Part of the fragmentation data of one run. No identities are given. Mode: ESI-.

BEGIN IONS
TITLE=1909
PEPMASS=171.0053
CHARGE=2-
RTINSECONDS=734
78.9580 999
96.9590 133
121.8921 110
171.0074 102
121.8692 100
77.9991 97
121.9100 75
78.0158 74
78.0100 70
121.9026 55
78.0196 50
78.0251 50
96.9683 47
END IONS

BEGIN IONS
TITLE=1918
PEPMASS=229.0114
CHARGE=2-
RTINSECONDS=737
78.9580 999
211.0011 277
96.9685 190
138.9791 151
229.0107 89
121.8896 87
121.9116 77
78.0219 68
78.0107 60
77.9962 48
121.8627 42
END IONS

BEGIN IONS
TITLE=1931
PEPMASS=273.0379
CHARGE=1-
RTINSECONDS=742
273.0383 999
78.9580 495
110.9841 158
121.8720 124
78.0260 109
78.0137 101
121.9000 99
121.9123 89
241.0121 86
121.8887 86
77.9987 76
78.0045 64
78.0204 57
77.9897 44
END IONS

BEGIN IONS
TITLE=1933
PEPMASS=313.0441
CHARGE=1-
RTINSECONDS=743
96.9686 999
78.9580 769
313.0445 379
138.9793 225
121.8934 54
121.9154 42
78.0000 41
END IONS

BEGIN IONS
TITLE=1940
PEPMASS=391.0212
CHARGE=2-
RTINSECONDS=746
78.9580 999
373.0108 399
391.0223 379
355.0006 349
156.9357 302
174.9462 197
78.0214 185
121.8874 184
318.9806 179
78.0100 144
211.8717 140
121.8720 130
121.9087 128
257.0226 101
END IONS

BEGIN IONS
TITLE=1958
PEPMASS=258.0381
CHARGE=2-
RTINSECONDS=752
171.0059 999
78.9580 596
121.9136 145
78.0220 140
78.0005 128
258.0383 127
121.8725 123
121.8962 94
78.0125 66
110.4558 60
77.9884 51
182.5838 45
END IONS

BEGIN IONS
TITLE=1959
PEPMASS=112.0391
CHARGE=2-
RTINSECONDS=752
121.8918 999
121.8701 900
78.0230 826
121.9128 756
78.0172 624
78.0016 587
77.9898 363
78.0322 350
121.8470 333
110.1614 321
128.4908 281
77.9962 260
121.9273 246
95.4936 222
END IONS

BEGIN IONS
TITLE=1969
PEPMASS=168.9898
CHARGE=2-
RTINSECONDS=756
96.9686 999
78.9580 705
77.9998 79
121.8968 72
121.8680 71
78.0205 55
121.8860 41
END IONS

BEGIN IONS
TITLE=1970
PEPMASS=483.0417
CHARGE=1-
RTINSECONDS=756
313.0446 999
78.9580 510
96.9686 488
78.0197 281
121.8867 263
77.9965 258
121.8731 247
78.0096 240
121.9061 214
121.9172 163
121.8617 153
77.9894 131
121.8477 126
121.9368 108
END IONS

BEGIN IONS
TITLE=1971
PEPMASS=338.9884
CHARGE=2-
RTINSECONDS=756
96.9685 999
78.9580 602
168.9901 494
121.8701 150
121.9120 138
77.9997 135
78.0225 131
121.8876 119
78.0101 117
211.5084 65
121.8982 65
211.5331 64
78.0151 61
121.9223 59
END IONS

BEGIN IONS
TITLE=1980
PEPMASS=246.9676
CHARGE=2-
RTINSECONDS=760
78.9580 999
174.9463 831
121.9147 152
78.0008 136
78.0209 119
96.9687 118
228.9579 106
121.8979 106
121.8757 95
78.0124 89
121.8867 82
213.0858 73
78.0353 69
121.8646 63
END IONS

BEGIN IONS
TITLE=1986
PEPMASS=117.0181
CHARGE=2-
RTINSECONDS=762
73.0284 999
121.8720 439
78.0007 366
121.9078 330
78.0191 305
121.8890 272
78.0311 255
110.8594 202
77.9923 201
121.9216 190
121.8992 178
78.0262 174
117.0182 169
78.0098 168
END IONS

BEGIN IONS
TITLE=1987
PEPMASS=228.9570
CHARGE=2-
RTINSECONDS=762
78.9580 999
121.8916 220
96.9688 177
78.0233 175
210.8549 167
78.0005 166
121.8733 145
121.9178 131
78.0105 127
110.6181 83
121.8630 74
228.9571 72
182.8606 68
77.9857 66
END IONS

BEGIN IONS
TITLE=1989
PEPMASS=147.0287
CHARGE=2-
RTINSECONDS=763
78.0168 999
129.0186 969
121.9054 937
121.8922 856
78.0020 772
78.0270 682
121.8764 662
121.9135 534
77.9972 502
110.1747 458
78.0103 449
128.5079 406
85.0280 399
121.9259 398
END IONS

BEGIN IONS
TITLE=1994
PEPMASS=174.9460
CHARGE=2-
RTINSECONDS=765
78.9580 999
121.8733 148
121.8976 141
121.9169 141
78.0258 109
78.0105 97
174.9466 96
77.9981 87
78.0197 76
78.0038 68
78.0352 66
78.0156 50
121.8868 50
77.9914 49
END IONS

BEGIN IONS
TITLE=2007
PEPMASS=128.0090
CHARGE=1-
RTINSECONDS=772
121.8906 999
78.0008 927
121.8761 722
121.9110 663
78.0253 657
128.0091 509
78.0148 443
121.9019 369
121.8656 344
78.0200 335
78.0351 327
78.0093 326
121.9222 297
121.8501 293
END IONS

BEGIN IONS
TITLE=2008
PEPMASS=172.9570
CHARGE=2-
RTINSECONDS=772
154.9465 999
172.9575 167
121.8924 113
78.0227 93
78.0007 84
121.9180 76
78.0099 72
76.9688 49
121.8832 48
121.8646 46
121.8755 41
END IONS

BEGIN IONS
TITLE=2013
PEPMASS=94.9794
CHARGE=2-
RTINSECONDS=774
76.9690 999
94.9795 558
END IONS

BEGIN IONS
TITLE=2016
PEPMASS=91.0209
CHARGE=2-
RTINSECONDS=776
93.0003 999
74.9897 734
59.9663 151
78.0220 114
91.0208 96
77.9979 95
78.0085 58
77.9878 54
78.0300 52
75.9610 52
78.0347 45
END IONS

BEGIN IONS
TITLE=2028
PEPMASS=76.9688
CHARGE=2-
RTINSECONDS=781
76.9690 999
94.9796 440
59.9661 37
END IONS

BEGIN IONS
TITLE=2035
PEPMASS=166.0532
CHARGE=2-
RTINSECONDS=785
166.0536 999
79.9563 470
121.8894 178
121.8658 120
78.0234 118
121.9187 90
78.0140 84
78.0084 78
78.0323 75
78.0016 73
121.9003 63
121.9364 54
77.9964 53
121.9086 48
END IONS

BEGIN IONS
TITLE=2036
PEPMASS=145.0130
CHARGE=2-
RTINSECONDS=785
121.8925 999
121.9114 897
78.0223 869
77.9992 781
121.8677 779
78.0119 554
78.0312 326
77.9873 311
121.9014 307
121.8786 274
110.2844 263
121.8541 262
78.0040 261
110.2943 257
END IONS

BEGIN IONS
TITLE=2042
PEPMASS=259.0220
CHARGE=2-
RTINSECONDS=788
78.9580 999
96.9685 437
171.0057 371
259.0226 311
121.8881 180
78.0226 173
121.9164 154
121.8652 127
78.0016 100
241.0117 98
212.8200 91
121.8996 84
78.0133 82
138.9793 80
END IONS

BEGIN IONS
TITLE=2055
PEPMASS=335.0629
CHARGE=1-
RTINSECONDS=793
335.0641 999
78.9580 451
152.9949 187
80.9622 144
121.8689 135
121.8972 133
78.0236 127
78.0121 116
243.0160 113
154.9993 112
121.9054 102
121.9193 99
77.9951 85
121.8798 78
END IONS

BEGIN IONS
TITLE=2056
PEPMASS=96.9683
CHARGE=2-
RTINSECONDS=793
78.9580 999
77.9984 144
78.9655 141
78.0252 128
78.0102 116
96.9685 94
78.0156 71
78.0341 69
110.3608 62
77.9873 47
78.0040 46
END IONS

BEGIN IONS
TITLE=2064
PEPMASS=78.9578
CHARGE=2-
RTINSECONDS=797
78.9580 999
62.9630 8
93.7474 7
95.8942 6
62.3825 5
END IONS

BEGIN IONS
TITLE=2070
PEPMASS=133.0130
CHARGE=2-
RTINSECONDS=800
115.0026 999
71.0127 750
121.8901 489
121.9117 452
78.0210 449
78.0094 353
121.8726 320
78.0010 263
133.0136 243
77.9954 197
77.9870 195
72.9920 188
78.0318 186
121.9330 184
END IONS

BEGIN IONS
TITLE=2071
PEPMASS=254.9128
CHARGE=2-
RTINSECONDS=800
236.9027 999
156.9356 372
78.9580 314
254.9137 155
121.9090 108
121.8634 104
77.9955 96
78.0182 93
218.8923 86
121.8823 79
121.8938 55
78.0055 52
78.0306 50
77.9857 47
END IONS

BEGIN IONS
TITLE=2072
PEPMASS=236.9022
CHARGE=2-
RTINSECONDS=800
236.9026 999
78.9580 564
218.8915 115
121.8899 87
156.9356 84
77.9966 76
121.8687 68
78.0211 64
78.0070 60
78.0158 54
121.9062 48
213.3287 34
77.9854 32
121.8582 32
END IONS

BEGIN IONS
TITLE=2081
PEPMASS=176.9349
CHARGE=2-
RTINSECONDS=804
78.9580 999
176.9354 266
158.9246 264
END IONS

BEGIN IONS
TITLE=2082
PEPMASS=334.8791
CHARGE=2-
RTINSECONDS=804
236.9025 999
78.9580 534
254.9133 280
121.8905 175
334.8809 175
218.8924 146
316.8694 140
121.9127 134
78.0202 107
78.0090 93
78.0007 90
298.8597 74
156.9359 70
78.0154 68
END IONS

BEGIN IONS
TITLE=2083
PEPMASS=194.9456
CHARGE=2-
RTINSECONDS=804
96.9685 999
78.9580 581
176.9354 109
78.0208 61
158.9242 51
121.9088 48
121.8676 46
END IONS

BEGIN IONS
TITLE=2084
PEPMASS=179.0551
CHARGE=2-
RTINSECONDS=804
179.0556 999
161.0446 800
121.8922 765
87.0077 703
77.9961 491
78.0182 460
121.8618 418
121.9052 358
78.0262 341
78.0117 318
121.8726 317
110.0916 281
121.9213 253
77.9867 252
END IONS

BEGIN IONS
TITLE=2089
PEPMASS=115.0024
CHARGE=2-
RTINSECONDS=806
121.8905 999
121.9005 805
77.9986 751
121.8707 747
71.0126 658
78.0144 658
78.0092 605
78.0272 479
78.0222 465
121.9161 461
77.9882 422
121.8500 324
121.9249 270
110.6468 243
END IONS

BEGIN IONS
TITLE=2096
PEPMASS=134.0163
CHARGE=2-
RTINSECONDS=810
116.0059 999
121.8688 675
121.8977 532
78.0004 528
121.9011 463
78.0207 446
78.0162 429
72.0160 410
121.8860 400
78.0090 362
78.0273 342
121.9202 339
121.9089 299
78.0322 267
END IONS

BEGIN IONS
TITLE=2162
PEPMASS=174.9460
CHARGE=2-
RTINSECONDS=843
78.9580 999
121.9065 164
121.8929 161
121.8751 147
78.0163 133
78.0002 121
121.9163 117
78.0287 111
174.9463 90
77.9910 85
110.2513 74
128.5967 70
121.9304 70
78.0260 62
END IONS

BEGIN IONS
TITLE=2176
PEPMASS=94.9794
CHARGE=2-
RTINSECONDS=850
76.9690 999
94.9795 560
78.0199 48
END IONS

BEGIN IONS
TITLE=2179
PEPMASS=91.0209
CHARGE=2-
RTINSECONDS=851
93.0003 999
74.9897 741
59.9662 166
78.0188 136
91.0208 130
78.0081 111
78.0003 81
77.9867 63
77.9950 55
75.9611 53
78.0296 52
78.0243 50
END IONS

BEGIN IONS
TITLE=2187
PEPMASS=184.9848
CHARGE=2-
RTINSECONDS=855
78.9580 999
96.9686 330
121.8930 202
78.0230 172
121.8706 157
77.9992 141
121.9178 139
184.9848 120
78.0096 90
110.4638 56
77.9890 53
78.0357 50
128.8507 49
78.0149 47
END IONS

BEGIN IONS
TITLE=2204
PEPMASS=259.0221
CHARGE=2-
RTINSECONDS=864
96.9685 999
78.9580 766
259.0227 203
78.0225 160
121.8963 141
78.0113 129
121.8677 124
121.9193 100
78.0024 93
121.9070 92
78.0347 74
121.8859 71
78.0161 55
212.8202 52
END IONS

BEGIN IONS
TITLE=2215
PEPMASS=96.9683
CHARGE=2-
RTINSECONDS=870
78.9580 999
96.9686 91
END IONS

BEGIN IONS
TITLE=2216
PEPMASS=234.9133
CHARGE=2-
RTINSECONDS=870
234.9134 999
78.9580 584
216.9028 276
77.9987 188
121.8686 170
121.8955 113
78.0233 111
121.9170 95
121.8842 91
213.3703 88
121.9064 81
78.0179 71
78.0120 69
78.0338 60
END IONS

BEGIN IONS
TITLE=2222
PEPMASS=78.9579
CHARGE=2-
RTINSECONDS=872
78.9580 999
62.9632 7
93.7489 6
96.9765 5
END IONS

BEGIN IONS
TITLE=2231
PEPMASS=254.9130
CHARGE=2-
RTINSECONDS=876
236.9026 999
156.9357 353
78.9581 306
121.8668 187
121.9146 166
254.9137 157
121.8948 155
77.9996 119
78.0234 105
78.0071 94
121.8832 87
78.0179 83
78.0333 82
77.9865 73
END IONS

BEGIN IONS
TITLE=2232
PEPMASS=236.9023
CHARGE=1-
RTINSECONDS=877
236.9025 999
78.9580 519
121.8922 144
78.0218 123
121.9151 112
121.8637 101
218.8919 100
78.0092 98
156.9348 92
77.9954 73
77.9868 49
78.0010 49
121.8472 49
121.8744 46
END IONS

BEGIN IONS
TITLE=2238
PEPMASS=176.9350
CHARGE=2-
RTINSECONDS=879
78.9580 999
158.9247 242
176.9353 227
121.8931 215
77.9979 162
121.8644 147
121.9158 144
78.0139 121
78.0122 118
78.0237 95
78.0181 82
78.0062 77
121.9056 72
110.4722 67
END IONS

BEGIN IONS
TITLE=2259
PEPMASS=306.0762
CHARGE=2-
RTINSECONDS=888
143.0453 999
121.8928 824
306.0783 790
77.9996 630
128.0346 630
78.0219 624
121.9024 612
121.8737 537
272.0893 474
78.0093 440
78.0141 431
121.9176 369
487.5432 362
254.0789 352
END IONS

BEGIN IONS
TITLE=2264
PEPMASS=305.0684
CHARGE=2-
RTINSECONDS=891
121.8922 999
272.0891 916
143.0450 885
121.8697 814
128.0345 725
78.0228 687
78.0016 589
78.0136 457
254.0776 450
121.9107 429
211.9879 376
487.5866 355
121.9217 344
212.0127 290
END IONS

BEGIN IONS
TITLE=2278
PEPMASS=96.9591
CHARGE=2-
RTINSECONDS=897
78.9580 999
96.9586 417
79.9562 59
END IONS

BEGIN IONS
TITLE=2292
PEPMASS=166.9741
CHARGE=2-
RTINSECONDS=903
78.9580 999
121.8893 149
121.9131 121
78.0186 120
77.9966 110
121.8696 99
78.0312 64
78.0119 62
78.0063 61
110.0898 55
95.4303 46
78.0019 41
121.8979 40
END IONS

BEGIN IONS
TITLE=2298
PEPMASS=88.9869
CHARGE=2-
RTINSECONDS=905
77.9985 999
78.0229 915
78.0123 895
77.9940 464
60.9919 443
78.0180 421
78.0333 314
78.0065 307
77.9857 285
88.9868 264
93.7433 262
95.6850 233
77.9681 192
103.0853 188
END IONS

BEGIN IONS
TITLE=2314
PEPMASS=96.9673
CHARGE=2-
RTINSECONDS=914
78.9580 999
79.9563 789
77.9983 56
END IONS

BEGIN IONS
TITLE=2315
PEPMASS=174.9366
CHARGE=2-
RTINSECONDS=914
174.9365 999
156.9260 839
78.9580 423
76.9689 271
94.9797 251
78.0210 138
121.8936 128
121.8656 114
96.9586 101
78.0098 93
121.9163 80
121.9027 72
78.0010 62
78.0325 62
END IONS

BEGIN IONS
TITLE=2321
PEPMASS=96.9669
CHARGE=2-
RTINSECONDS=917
79.9563 999
78.9580 566
78.0114 94
78.0011 86
78.0257 54
END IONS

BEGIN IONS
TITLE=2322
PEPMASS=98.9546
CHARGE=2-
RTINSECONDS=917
98.9545 999
81.9522 131
78.0232 54
77.9994 52
78.0095 39
78.0151 33
81.9604 19
77.9880 18
78.0280 18
110.4210 16
78.0361 14
110.4317 14
78.0034 13
93.7910 12
END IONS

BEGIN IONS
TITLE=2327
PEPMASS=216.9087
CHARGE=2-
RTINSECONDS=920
96.9590 999
121.8686 71
121.9125 68
77.9970 57
121.8864 54
78.0191 40
END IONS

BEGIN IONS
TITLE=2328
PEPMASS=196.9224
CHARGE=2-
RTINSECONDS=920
96.9591 999
98.9550 780
121.9119 377
78.0207 345
121.8674 345
77.9980 320
121.8855 276
78.0330 181
78.0072 176
110.5574 175
98.9624 126
121.9349 124
121.8461 121
77.9870 117
END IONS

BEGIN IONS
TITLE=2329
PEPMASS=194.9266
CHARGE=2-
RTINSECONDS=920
96.9591 999
121.8906 40
END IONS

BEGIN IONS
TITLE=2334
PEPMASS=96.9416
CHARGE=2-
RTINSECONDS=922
79.9563 999
78.9580 218
78.0101 51
77.9971 43
END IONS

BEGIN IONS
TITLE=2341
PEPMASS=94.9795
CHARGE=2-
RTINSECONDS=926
76.9690 999
94.9795 596
78.0187 53
END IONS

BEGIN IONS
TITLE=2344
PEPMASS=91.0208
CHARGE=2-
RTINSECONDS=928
93.0003 999
74.9897 790
59.9662 137
78.0219 131
78.0002 127
78.0094 106
91.0207 76
75.9610 66
78.0340 63
78.0143 51
END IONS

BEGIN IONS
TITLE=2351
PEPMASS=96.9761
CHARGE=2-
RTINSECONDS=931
79.9563 999
78.9579 331
77.9978 103
78.0088 99
78.0229 78
END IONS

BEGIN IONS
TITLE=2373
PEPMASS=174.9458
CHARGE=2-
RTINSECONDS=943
78.9580 999
156.9261 360
76.9688 150
94.9796 149
121.8892 131
121.8667 129
77.9981 108
78.0172 91
78.0095 71
121.9156 70
121.9044 69
78.0312 60
78.0229 55
121.9312 47
END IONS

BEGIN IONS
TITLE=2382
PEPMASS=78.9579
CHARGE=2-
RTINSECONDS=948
78.9580 999
93.7460 9
96.9768 9
55.0358 9
87.2448 8
96.4489 7
59.9358 7
END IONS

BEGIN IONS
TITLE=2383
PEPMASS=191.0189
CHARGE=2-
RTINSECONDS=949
111.0078 999
87.0077 380
85.0285 192
121.8872 172
191.0188 157
121.9117 150
78.0197 146
121.8668 135
77.9975 129
129.0182 98
78.0071 84
110.3367 67
78.0323 66
57.0336 61
END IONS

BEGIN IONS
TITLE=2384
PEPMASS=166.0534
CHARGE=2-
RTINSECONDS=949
166.0536 999
79.9563 598
77.9980 222
121.9123 216
78.0209 209
78.0081 177
121.8646 177
121.8844 167
121.8962 135
78.0343 85
78.0137 81
128.3334 77
121.9356 76
121.8455 75
END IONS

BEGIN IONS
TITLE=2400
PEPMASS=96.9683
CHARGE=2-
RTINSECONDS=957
78.9580 999
79.9562 90
78.0180 52
77.9943 44
78.0070 42
END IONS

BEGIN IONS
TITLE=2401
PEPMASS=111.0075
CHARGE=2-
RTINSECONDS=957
78.0196 999
121.8684 949
121.9137 868
77.9973 843
78.0097 777
121.8934 652
111.0078 638
121.8827 561
121.9032 482
78.0301 457
78.0046 389
121.8584 379
77.9843 361
128.4192 303
END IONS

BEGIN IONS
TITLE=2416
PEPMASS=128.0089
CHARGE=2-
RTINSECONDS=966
121.8877 999
121.9084 793
78.0072 621
77.9997 619
78.0180 601
78.0240 522
121.8626 400
77.9867 378
78.0337 358
128.0097 348
121.8725 337
78.0127 331
121.9192 331
121.8986 301
END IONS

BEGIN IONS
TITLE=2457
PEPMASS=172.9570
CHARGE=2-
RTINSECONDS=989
154.9465 999
111.0077 138
172.9572 128
121.8882 117
121.8649 103
121.9083 94
77.9947 89
78.0171 80
78.0074 80
76.9690 57
78.0265 48
121.9250 41
END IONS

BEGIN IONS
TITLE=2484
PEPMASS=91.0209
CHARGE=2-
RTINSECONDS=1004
93.0003 999
74.9897 778
91.0211 133
59.9663 128
77.9967 103
78.0175 83
78.0234 63
78.0289 63
78.0062 60
75.9612 46
77.9839 41
END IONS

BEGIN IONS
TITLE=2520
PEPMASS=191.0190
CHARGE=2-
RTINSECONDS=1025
111.0077 999
87.0076 365
85.0285 182
191.0191 170
121.8901 84
129.0185 77
121.8999 76
78.0136 71
121.8705 65
77.9988 64
78.0217 56
57.0333 55
78.0089 50
121.9153 42
END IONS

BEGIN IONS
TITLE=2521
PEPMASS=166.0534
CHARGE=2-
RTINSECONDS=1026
166.0534 999
79.9563 616
121.8854 218
121.9113 209
121.8649 180
78.0103 162
77.9996 145
78.0181 128
121.8969 100
78.0314 97
78.0236 78
110.1882 72
121.9371 63
121.8447 56
END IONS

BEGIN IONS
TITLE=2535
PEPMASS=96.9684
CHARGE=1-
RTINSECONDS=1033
78.9580 999
96.9691 100
78.0220 64
78.0001 56
78.0065 46
END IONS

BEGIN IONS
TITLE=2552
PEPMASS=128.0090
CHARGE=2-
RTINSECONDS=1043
121.8854 999
128.0095 959
77.9954 942
121.9144 878
121.8622 797
78.0073 758
78.0220 706
78.0306 549
77.9839 417
121.9033 404
121.9312 388
121.8956 377
121.8408 366
78.0164 356
END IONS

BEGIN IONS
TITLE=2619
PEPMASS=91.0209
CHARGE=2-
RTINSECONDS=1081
93.0002 999
74.9897 781
59.9662 156
78.0110 130
78.0221 116
91.0208 82
75.9610 78
78.0020 62
77.9966 58
78.0346 45
77.9876 43
END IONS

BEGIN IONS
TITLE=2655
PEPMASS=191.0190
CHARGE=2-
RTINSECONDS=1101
111.0077 999
121.8909 324
87.0076 306
121.9120 262
78.0225 232
77.9991 226
78.0121 211
85.0282 200
121.8659 179
191.0188 156
121.8821 154
78.0324 142
121.9308 122
78.0069 109
END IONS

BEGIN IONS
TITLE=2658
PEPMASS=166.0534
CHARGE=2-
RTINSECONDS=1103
166.0538 999
79.9563 561
121.8938 223
78.0220 188
121.9137 176
121.8680 173
77.9979 140
78.0112 129
121.9347 66
110.3220 58
78.0324 57
77.9901 55
78.0066 53
121.8524 52
END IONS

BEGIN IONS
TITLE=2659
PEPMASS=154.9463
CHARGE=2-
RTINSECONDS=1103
154.9466 999
121.8914 123
121.9157 91
172.9572 85
78.0005 82
78.0220 80
121.8731 75
78.0098 48
78.0340 46
110.1307 37
121.9386 32
128.4574 27
121.8555 26
77.9909 25
END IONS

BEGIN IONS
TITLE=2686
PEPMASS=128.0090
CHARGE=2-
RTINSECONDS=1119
78.0004 999
78.0230 983
121.8684 852
121.9116 817
128.0090 743
121.8988 737
121.8872 686
78.0097 594
78.0347 472
78.0156 375
93.7405 327
77.9902 305
121.8495 303
121.9365 265
END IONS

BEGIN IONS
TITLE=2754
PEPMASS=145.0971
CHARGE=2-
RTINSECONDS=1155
145.0973 999
121.8705 349
77.9999 340
78.0244 290
121.8874 271
78.0131 258
121.9099 205
121.8993 198
78.0351 164
110.1293 155
121.9204 154
121.9411 122
121.9318 111
78.0191 110
END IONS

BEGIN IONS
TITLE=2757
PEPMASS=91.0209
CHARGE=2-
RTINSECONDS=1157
93.0003 999
74.9897 750
59.9662 143
78.0228 119
77.9971 110
78.0086 78
75.9611 73
77.9859 70
91.0208 63
78.0175 52
78.0316 46
END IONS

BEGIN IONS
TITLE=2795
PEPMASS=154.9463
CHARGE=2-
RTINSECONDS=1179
154.9466 999
172.9575 103
121.9135 82
78.0206 76
121.8873 70
121.8664 62
78.0018 39
77.9961 39
78.0340 34
110.4944 30
78.0125 30
78.0261 27
77.9857 27
76.9688 24
END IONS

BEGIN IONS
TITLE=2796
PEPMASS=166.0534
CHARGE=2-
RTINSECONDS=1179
166.0537 999
79.9563 616
121.8943 181
77.9986 169
121.8723 156
121.9104 145
78.0100 130
78.0243 119
121.8600 66
78.0185 65
121.8820 64
128.4279 63
78.0039 61
110.1076 56
END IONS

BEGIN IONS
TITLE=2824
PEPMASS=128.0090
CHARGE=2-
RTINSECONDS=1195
78.0240 999
78.0001 982
128.0094 885
121.9118 848
121.8977 757
78.0105 661
121.8661 624
121.8465 391
121.8870 363
77.9900 344
78.0187 337
121.8762 324
110.2828 291
77.9790 265
END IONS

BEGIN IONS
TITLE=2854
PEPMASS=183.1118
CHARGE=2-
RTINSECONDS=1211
138.0925 999
121.8981 147
121.9164 135
78.0224 130
183.1122 113
78.0139 110
121.8867 106
78.0012 102
121.8732 101
77.9887 75
78.0080 74
165.0888 60
78.0286 46
78.0329 42
END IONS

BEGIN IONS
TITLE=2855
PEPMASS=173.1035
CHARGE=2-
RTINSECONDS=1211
131.0817 999
121.8673 249
121.8929 246
121.9121 245
78.0197 230
78.0090 175
77.9955 132
110.0602 108
128.3759 97
121.8820 87
121.9339 85
77.9877 85
78.0306 83
78.0010 69
END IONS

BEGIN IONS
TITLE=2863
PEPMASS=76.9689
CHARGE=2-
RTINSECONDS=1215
76.9690 999
94.9795 411
59.9663 44
END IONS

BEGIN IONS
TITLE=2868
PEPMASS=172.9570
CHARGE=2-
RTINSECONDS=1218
154.9466 999
131.0816 360
172.9573 150
76.9689 58
END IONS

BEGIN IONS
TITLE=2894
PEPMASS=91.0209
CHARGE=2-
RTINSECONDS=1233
93.0003 999
74.9897 692
59.9661 139
77.9992 138
78.0208 110
78.0107 98
91.0209 75
75.9612 67
77.9870 41
78.0305 40
END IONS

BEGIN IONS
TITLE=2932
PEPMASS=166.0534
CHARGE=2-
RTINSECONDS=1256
166.0536 999
79.9563 519
121.8637 138
121.8942 130
121.9081 119
77.9958 117
78.0111 107
78.0185 106
121.9006 82
77.9861 71
121.8451 68
121.8741 67
110.2885 67
121.8834 65
END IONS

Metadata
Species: Mus musculus
Mass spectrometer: Thermo Q Exactive HF hybrid Orbitrap
Sample: material: cultured cells; treatment: DON (6-diazo-5-oxo-L-norleucine); chromatography: HILIC; SeQuant ZIC- pHILIC (150 x 2.1mm, 5um)
Dataset: Targeting Pancreatic Cancer Metabolic Dependencies through Glutamine Antagonism.
Accession: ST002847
